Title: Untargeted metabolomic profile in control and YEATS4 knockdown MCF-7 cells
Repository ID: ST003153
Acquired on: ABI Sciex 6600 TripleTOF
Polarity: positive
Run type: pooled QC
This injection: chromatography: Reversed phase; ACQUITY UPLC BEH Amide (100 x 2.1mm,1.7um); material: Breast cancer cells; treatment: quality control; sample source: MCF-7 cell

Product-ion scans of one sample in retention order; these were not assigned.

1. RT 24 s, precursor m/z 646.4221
{"peak_list": [[48.931,25],[109.954,25],[125.137,25],[155.823,50],[159.100,25],[166.177,25],[265.018,50],[292.232,50],[367.355,50],[369.373,100],[548.451,75],[588.329,75],[592.328,50],[606.296,50]]}

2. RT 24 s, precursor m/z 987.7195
{"peak_list": [[137.070,20],[145.084,20],[145.819,20],[207.189,20],[223.884,20],[232.040,20],[243.115,20],[256.297,20],[266.131,20],[301.742,20],[457.274,40],[548.487,40],[619.346,80],[987.721,100]]}

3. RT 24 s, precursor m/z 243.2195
{"peak_list": [[43.901,100],[71.045,50],[76.038,50],[77.020,50],[85.044,50],[92.887,50],[93.064,50],[95.079,50],[107.074,50],[125.012,50],[128.917,50],[138.014,50],[151.022,50],[151.916,50]]}

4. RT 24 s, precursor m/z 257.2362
{"peak_list": [[71.088,50],[79.052,50],[93.072,50],[95.090,100],[119.081,50],[121.100,50],[124.899,50],[125.959,50],[128.857,50],[133.108,50],[135.088,50],[147.120,50],[149.132,50],[169.116,50]]}

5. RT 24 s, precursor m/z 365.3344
{"peak_list": [[42.002,16],[43.992,16],[81.070,66],[95.083,33],[109.106,49],[131.089,33],[135.123,49],[147.120,66],[157.105,33],[159.117,33],[161.139,49],[211.155,33],[255.220,33],[365.338,100]]}

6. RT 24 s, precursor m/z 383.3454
{"peak_list": [[71.050,31],[81.072,66],[91.054,31],[95.088,42],[105.071,31],[109.105,52],[119.088,31],[127.114,31],[135.121,52],[145.102,31],[147.119,42],[161.134,52],[215.185,42],[383.350,100]]}

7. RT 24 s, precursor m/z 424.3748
{"peak_list": [[109.103,67],[111.122,33],[121.095,33],[123.117,33],[123.907,33],[131.074,33],[133.092,33],[136.062,33],[137.998,33],[145.106,33],[171.126,67],[367.350,67],[383.342,67],[424.374,100]]}

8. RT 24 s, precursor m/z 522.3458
{"peak_list": [[69.063,33],[77.979,33],[81.872,33],[84.080,67],[173.815,33],[196.800,33],[199.155,33],[228.088,67],[272.107,33],[281.058,33],[297.117,33],[366.327,67],[424.386,67],[522.344,100]]}

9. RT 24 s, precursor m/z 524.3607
{"peak_list": [[51.908,20],[66.997,20],[70.071,20],[71.994,20],[85.086,20],[86.065,20],[120.069,20],[160.888,20],[183.237,20],[240.822,20],[242.152,40],[426.400,40],[507.334,40],[524.363,100]]}

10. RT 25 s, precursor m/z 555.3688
{"peak_list": [[86.121,50],[137.069,50],[144.936,50],[148.013,50],[201.768,50],[244.162,50],[281.976,50],[289.817,50],[292.056,50],[306.376,100],[337.184,50],[457.392,100],[492.198,100],[524.353,100]]}

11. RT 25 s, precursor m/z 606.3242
{"peak_list": [[135.964,13],[177.174,13],[205.127,13],[217.032,13],[219.238,13],[228.071,13],[356.893,26],[363.318,39],[381.336,26],[561.308,98],[575.791,26],[579.310,100],[588.309,89],[606.327,51]]}

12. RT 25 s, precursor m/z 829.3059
{"peak_list": [[135.160,13],[161.141,26],[181.013,13],[229.055,26],[229.196,13],[236.856,13],[245.076,13],[254.090,13],[616.725,26],[618.157,26],[784.298,39],[802.304,52],[811.302,52],[829.306,100]]}
